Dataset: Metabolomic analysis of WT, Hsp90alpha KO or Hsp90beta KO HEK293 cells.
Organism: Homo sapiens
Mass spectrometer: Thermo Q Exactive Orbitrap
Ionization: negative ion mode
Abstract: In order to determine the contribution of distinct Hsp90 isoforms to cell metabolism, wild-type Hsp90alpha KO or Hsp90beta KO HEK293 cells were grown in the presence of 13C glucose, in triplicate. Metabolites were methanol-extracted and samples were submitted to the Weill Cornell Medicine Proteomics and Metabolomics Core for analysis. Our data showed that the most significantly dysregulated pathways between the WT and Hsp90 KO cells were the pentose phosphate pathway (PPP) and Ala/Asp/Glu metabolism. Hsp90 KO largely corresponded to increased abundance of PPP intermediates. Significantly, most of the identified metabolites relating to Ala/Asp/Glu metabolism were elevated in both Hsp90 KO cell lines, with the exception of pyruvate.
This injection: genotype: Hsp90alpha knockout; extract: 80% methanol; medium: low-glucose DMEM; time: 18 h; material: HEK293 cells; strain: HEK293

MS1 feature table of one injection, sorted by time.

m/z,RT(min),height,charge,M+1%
163.072,6.73,7.4e4,-,-
441.153,6.73,7.4e4,-,-
139.017,6.73,6.0e4,-,-
89.015,6.73,5.6e4,-,-
119.031,6.73,5.0e4,-,-
133.095,6.73,3.6e4,-,-
160.061,6.75,3.1e5,-,-
130.048,6.75,1.6e5,-,-
198.074,6.75,1.2e5,-,-
130.125,6.75,9.2e4,-,-
365.167,6.75,8.7e4,-,-
226.075,6.75,8.5e4,-,-
190.043,6.75,8.0e4,-,-
189.034,6.75,7.2e4,-,-
264.032,6.75,4.7e4,-,-
201.053,6.75,4.7e4,-,-
134.008,6.75,4.6e4,-,-
270.049,6.75,4.5e4,-,-
125.044,6.75,3.4e4,-,-
155.002,6.77,2.5e5,-,-
130.095,6.77,1.5e5,-,-
183.044,6.77,1.4e5,-,-
184.098,6.77,1.3e5,-,-
252.082,6.77,8.5e4,-,-
173.093,6.77,7.2e4,-,-
215.065,6.77,5.4e4,-,-
180.033,6.79,1.0e5,-,-
130.072,6.79,6.0e4,-,-
346.035,6.79,4.8e4,-,-
247.166,6.81,1.0e5,-,-
214.015,6.81,9.9e4,-,-
305.023,6.81,5.1e4,-,-
143.021,6.81,4.9e4,-,-
142.996,6.81,3.6e4,-,-
219.087,6.83,4.5e4,-,-
222.097,6.83,3.8e4,-,-
133.050,6.85,1.8e5,-,-
207.077,6.85,9.4e4,-,-
162.077,6.85,3.3e4,-,-
190.051,6.87,5.9e4,-,-
325.032,6.87,4.7e4,-,-
405.164,6.87,3.6e4,-,-
162.014,6.87,3.4e4,-,-
431.079,6.89,3.8e4,-,-
163.004,6.89,3.6e4,-,-
316.080,6.91,1.3e5,-,-
240.085,6.91,9.4e4,-,-
286.091,6.91,7.6e4,-,-
316.071,6.91,5.5e4,-,-
181.062,6.91,4.6e4,-,-
627.246,6.91,3.8e4,-,-
130.051,6.93,3.2e5,-,-
486.184,6.93,1.3e5,1,14
270.083,6.93,6.8e4,-,-
458.096,6.93,6.4e4,-,-
218.084,6.93,4.9e4,-,-
404.091,6.93,4.6e4,-,-
382.097,6.93,4.2e4,-,-
169.051,6.93,4.1e4,-,-
429.191,6.93,3.9e4,-,-
360.062,6.93,3.7e4,-,-
278.770,6.93,3.7e4,-,-
335.182,6.93,3.5e4,-,-
382.109,6.95,3.1e5,1,21
155.002,6.95,2.4e5,-,-
303.081,6.95,2.2e5,-,-
146.082,6.95,2.1e5,-,-
278.059,6.95,1.7e5,-,-
219.101,6.95,1.3e5,-,-
508.166,6.95,1.0e5,-,-
517.154,6.95,8.7e4,-,-
128.072,6.95,8.6e4,-,-
318.028,6.95,8.3e4,-,-
338.062,6.95,6.3e4,-,-
156.812,6.95,4.3e4,-,-
188.056,6.95,4.1e4,-,-
71.050,6.95,4.0e4,-,-
352.049,6.95,3.7e4,-,-
88.040,6.97,3.1e5,-,-
272.090,6.97,2.8e5,1,18
376.093,6.97,1.7e5,-,-
349.076,6.97,1.2e5,-,-
541.199,6.97,1.1e5,-,-
322.088,6.97,1.0e5,-,-
452.171,6.97,7.1e4,-,-
464.112,6.97,5.7e4,-,-
332.096,6.97,5.7e4,-,-
75.014,6.97,5.3e4,-,-
264.160,6.97,5.3e4,-,-
98.622,6.97,4.7e4,-,-
153.019,6.97,4.7e4,-,-
700.296,6.97,4.6e4,-,-
334.300,6.97,3.8e4,-,-
95.291,6.97,3.5e4,-,-
363.141,6.99,1.6e5,-,-
86.308,6.99,1.1e5,-,-
130.042,6.99,8.4e4,-,-
453.183,6.99,8.3e4,-,-
218.114,7.01,2.3e5,-,-
130.127,7.01,1.5e5,-,-
358.065,7.01,1.0e5,-,-
218.117,7.01,9.9e4,-,-
303.050,7.01,6.2e4,-,-
155.035,7.01,4.8e4,-,-
535.183,7.01,4.6e4,-,-
130.066,7.01,4.4e4,-,-
130.100,7.01,4.2e4,-,-
186.077,7.01,3.9e4,-,-
130.094,7.03,2.8e5,-,-
371.180,7.03,2.2e5,1,14
218.112,7.03,1.3e5,-,-
246.066,7.03,7.2e4,-,-
447.167,7.03,6.8e4,-,-
119.039,7.03,6.0e4,-,-
220.996,7.03,4.4e4,-,-
298.044,7.03,4.3e4,-,-
346.035,7.03,3.9e4,-,-
299.138,7.03,3.6e4,-,-
440.068,7.03,3.6e4,-,-
132.057,7.05,1.1e5,-,-
226.075,7.05,6.8e4,-,-
190.043,7.05,6.0e4,-,-
167.046,7.05,5.1e4,-,-
193.096,7.05,4.9e4,-,-
288.076,7.07,4.0e5,1,13
283.164,7.07,3.9e5,1,14
359.150,7.07,1.4e5,-,-
343.172,7.07,1.2e5,-,-
365.167,7.07,8.9e4,-,-
252.083,7.07,8.6e4,-,-
196.073,7.07,8.5e4,-,-
158.910,7.07,7.1e4,-,-
152.035,7.07,6.2e4,-,-
264.032,7.07,5.1e4,-,-
523.155,7.07,5.0e4,-,-
529.169,7.07,4.6e4,-,-
135.031,7.07,4.4e4,-,-
256.084,7.07,3.3e4,-,-
131.084,7.09,3.4e5,1,4
294.094,7.09,2.4e5,-,-
213.094,7.09,1.3e5,-,-
441.153,7.09,9.7e4,-,-
214.070,7.09,8.1e4,-,-
349.161,7.09,5.6e4,-,-
252.065,7.09,5.2e4,-,-
334.020,7.09,3.4e4,-,-
272.099,7.11,2.3e5,1,17
188.046,7.11,1.7e5,-,-
215.065,7.11,6.1e4,-,-
140.047,7.11,5.3e4,-,-
122.022,7.11,4.5e4,-,-
149.073,7.13,5.8e4,-,-
283.127,7.13,4.0e4,-,-
174.077,7.13,4.0e4,-,-
188.093,7.13,3.4e4,-,-
147.066,7.15,1.6e5,-,-
354.102,7.15,9.1e4,-,-
452.082,7.15,5.9e4,-,-
294.057,7.15,4.9e4,-,-
234.036,7.15,4.7e4,-,-
371.143,7.15,4.5e4,-,-
167.056,7.15,4.5e4,-,-
252.145,7.15,3.8e4,-,-
163.004,7.15,3.7e4,-,-
212.054,7.17,2.1e5,-,-
133.061,7.17,1.7e5,-,-
288.040,7.17,7.0e4,-,-
263.012,7.17,6.9e4,-,-
436.105,7.17,4.1e4,-,-
125.064,7.17,3.9e4,-,-
155.002,7.19,2.6e5,-,-
370.079,7.19,1.5e5,-,-
185.085,7.19,7.6e4,-,-
188.009,7.19,7.1e4,-,-
119.030,7.19,5.1e4,-,-
162.042,7.19,4.7e4,-,-
121.051,7.21,2.2e5,-,-
130.042,7.21,9.0e4,-,-
148.007,7.21,7.6e4,-,-
134.895,7.21,6.4e4,-,-
97.041,7.21,5.6e4,-,-
135.945,7.21,3.7e4,-,-
171.041,7.21,3.7e4,-,-
206.057,7.21,3.6e4,-,-
248.021,7.23,7.7e4,-,-
274.962,7.23,6.2e4,-,-
119.025,7.23,3.7e4,-,-
169.062,7.25,1.4e5,-,-
246.981,7.25,9.1e4,-,-
98.967,7.25,4.5e4,-,-
223.976,7.25,3.8e4,-,-
299.006,7.28,2.4e5,1,9
216.088,7.28,1.2e5,-,-
118.970,7.28,8.0e4,-,-
193.028,7.28,7.7e4,-,-
188.000,7.28,4.6e4,-,-
156.965,7.28,3.3e4,-,-
144.067,7.30,2.5e5,-,-
193.082,7.30,1.8e5,-,-
272.075,7.30,8.0e4,-,-
132.982,7.30,5.6e4,-,-
187.010,7.30,5.1e4,-,-
176.981,7.30,3.9e4,-,-
283.029,7.32,1.1e5,-,-
381.009,7.32,8.1e4,-,-
248.030,7.32,5.6e4,-,-
256.996,7.32,5.2e4,-,-
202.026,7.34,7.6e4,-,-
173.093,7.34,4.6e4,-,-
365.031,7.34,3.7e4,-,-
443.075,7.36,5.0e4,-,-
220.082,7.36,3.5e4,-,-
172.061,7.38,1.6e5,-,-
367.088,7.40,1.4e5,1,21
263.054,7.40,6.1e4,-,-
301.059,7.40,5.1e4,-,-
345.094,7.40,4.0e4,-,-
361.072,7.42,8.8e4,-,-
326.124,7.42,6.0e4,-,-
203.092,7.42,4.8e4,-,-
239.009,7.42,4.5e4,-,-
203.091,7.42,3.6e4,-,-
199.039,7.44,4.3e5,-,-
332.145,7.44,2.0e5,-,-
307.068,7.44,8.6e4,-,-
178.018,7.44,6.5e4,-,-
256.059,7.44,6.4e4,-,-
343.044,7.44,6.1e4,-,-
92.928,7.44,4.3e4,-,-
511.157,7.44,3.8e4,-,-
204.080,7.44,3.6e4,-,-
261.041,7.46,2.7e5,1,14
233.021,7.46,1.6e5,-,-
429.154,7.46,1.3e5,1,28
148.049,7.46,1.2e5,-,-
225.063,7.46,6.1e4,-,-
187.072,7.46,5.5e4,-,-
420.199,7.46,4.9e4,-,-
116.050,7.46,4.4e4,-,-
271.070,7.46,4.0e4,-,-
301.120,7.46,3.6e4,-,-
196.028,7.48,2.2e5,-,-
288.060,7.48,6.6e4,-,-
407.172,7.48,6.5e4,-,-
239.060,7.48,5.0e4,-,-
394.053,7.48,4.1e4,-,-
190.999,7.48,3.6e4,-,-
487.113,7.48,3.6e4,-,-
374.115,7.50,2.4e5,1,16
312.050,7.50,2.2e5,-,-
207.999,7.50,1.0e5,-,-
456.119,7.50,6.6e4,-,-
352.133,7.50,6.0e4,-,-
246.021,7.50,5.9e4,-,-
434.124,7.50,4.7e4,-,-
184.020,7.50,4.6e4,-,-
223.082,7.50,4.5e4,-,-
288.120,7.50,4.3e4,-,-
244.031,7.50,4.0e4,-,-
203.075,7.50,3.9e4,-,-
288.005,7.50,3.7e4,-,-
323.041,7.50,3.5e4,-,-
532.104,7.50,3.4e4,-,-
258.051,7.50,3.3e4,-,-
319.077,7.53,3.8e5,1,12
206.002,7.53,3.0e5,-,-
188.036,7.53,2.5e5,-,-
395.063,7.53,9.3e4,-,-
100.040,7.53,8.9e4,-,-
232.026,7.53,8.6e4,-,-
216.031,7.53,7.4e4,-,-
450.102,7.53,6.6e4,-,-
401.080,7.53,6.4e4,-,-
379.085,7.53,6.2e4,-,-
152.057,7.53,4.4e4,-,-
306.033,7.55,3.7e5,-,-
290.055,7.55,1.8e5,-,-
270.039,7.55,8.1e4,-,-
477.066,7.55,7.8e4,-,-
150.023,7.55,7.4e4,-,-
372.058,7.55,7.1e4,-,-
215.033,7.55,5.7e4,-,-
309.086,7.55,5.4e4,-,-
297.094,7.55,4.6e4,-,-
119.031,7.55,4.4e4,-,-
388.036,7.57,1.6e5,-,-
264.022,7.57,8.3e4,-,-
219.077,7.57,7.8e4,-,-
162.068,7.57,5.9e4,-,-
281.988,7.57,5.3e4,-,-
470.039,7.57,5.1e4,-,-
199.072,7.57,4.9e4,-,-
292.052,7.57,4.2e4,-,-
271.105,7.57,3.8e4,-,-
133.014,7.57,3.5e4,-,-
130.042,7.59,7.4e4,-,-
133.052,7.59,5.3e4,-,-
119.031,7.59,5.0e4,-,-
221.025,7.59,3.8e4,-,-
229.048,7.59,3.4e4,-,-
414.095,7.59,3.4e4,-,-
139.051,7.61,7.6e4,-,-
331.094,7.61,5.4e4,-,-
363.992,7.61,3.8e4,-,-
168.067,7.61,3.7e4,-,-
298.160,7.63,2.0e5,-,-
242.065,7.63,1.9e5,-,-
218.020,7.63,1.2e5,-,-
306.058,7.63,1.0e5,-,-
292.140,7.63,5.9e4,-,-
404.131,7.63,3.9e4,-,-
139.017,7.63,3.6e4,-,-
260.057,7.65,1.1e5,-,-
263.067,7.65,5.9e4,-,-
324.068,7.65,4.7e4,-,-
336.043,7.65,4.6e4,-,-
264.046,7.65,3.7e4,-,-
220.017,7.65,3.4e4,-,-
245.039,7.67,9.6e4,-,-
315.096,7.67,4.8e4,-,-
318.051,7.67,3.9e4,-,-
325.065,7.69,1.4e5,-,-
301.021,7.69,8.2e4,-,-
406.183,7.69,3.9e4,-,-
171.015,7.69,3.9e4,-,-
199.134,7.69,3.4e4,-,-
192.034,7.71,8.9e4,-,-
328.039,7.71,8.2e4,-,-
407.068,7.71,3.9e4,-,-
222.937,7.71,3.7e4,-,-
222.969,7.71,3.4e4,-,-
89.002,7.73,1.5e5,-,-
219.629,7.73,1.1e5,-,-
172.031,7.73,7.5e4,-,-
80.830,7.73,7.1e4,-,-
205.051,7.73,6.3e4,-,-
332.027,7.73,5.7e4,-,-
739.973,7.73,5.5e4,-,-
198.975,7.73,5.1e4,-,-
219.977,7.73,4.7e4,-,-
211.061,7.73,4.2e4,-,-
89.046,7.75,2.5e5,-,-
329.016,7.75,1.2e5,-,-
381.009,7.75,1.1e5,-,-
274.962,7.75,7.1e4,-,-
328.984,7.75,6.3e4,-,-
356.964,7.75,5.7e4,-,-
207.058,7.78,3.5e5,-,-
277.024,7.78,2.5e5,-,-
219.633,7.78,2.2e5,-,-
187.042,7.78,1.6e5,-,-
307.035,7.78,1.4e5,-,-
264.056,7.78,1.3e5,-,-
74.025,7.78,1.3e5,-,-
89.016,7.78,1.2e5,-,-
198.533,7.78,9.1e4,-,-
362.037,7.78,8.6e4,-,-
294.067,7.78,8.1e4,-,-
92.025,7.78,6.5e4,-,-
297.077,7.78,5.7e4,-,-
392.048,7.78,5.4e4,-,-
89.042,7.78,4.9e4,-,-
310.045,7.80,2.2e5,-,-
219.620,7.80,2.0e5,-,-
250.023,7.80,1.7e5,-,-
208.672,7.80,1.5e5,-,-
283.068,7.80,1.2e5,-,-
111.009,7.80,1.1e5,-,-
283.042,7.80,9.3e4,-,-
291.057,7.80,9.0e4,-,-
359.027,7.80,8.7e4,-,-
130.042,7.80,8.3e4,-,-
286.051,7.80,8.3e4,-,-
168.695,7.80,7.5e4,-,-
234.046,7.80,7.1e4,-,-
176.622,7.80,6.4e4,-,-
389.038,7.80,4.3e4,-,-
103.663,7.80,4.3e4,-,-
154.363,7.80,4.2e4,-,-
280.034,7.82,3.1e5,-,-
125.001,7.82,2.5e5,-,-
146.082,7.82,2.1e5,-,-
146.983,7.82,1.7e5,-,-
185.076,7.82,1.6e5,-,-
119.947,7.82,1.3e5,-,-
617.024,7.82,1.1e5,-,-
313.054,7.82,1.0e5,-,-
152.035,7.82,7.5e4,-,-
273.332,7.82,7.3e4,-,-
187.001,7.82,6.6e4,-,-
248.017,7.82,4.3e4,-,-
316.049,7.82,4.0e4,-,-
163.743,7.82,3.8e4,-,-
130.008,7.82,3.5e4,-,-
86.160,7.84,2.9e5,-,-
83.431,7.84,2.5e5,-,-
95.199,7.84,2.5e5,-,-
71.014,7.84,1.5e5,-,-
143.991,7.84,1.4e5,-,-
93.038,7.84,1.3e5,-,-
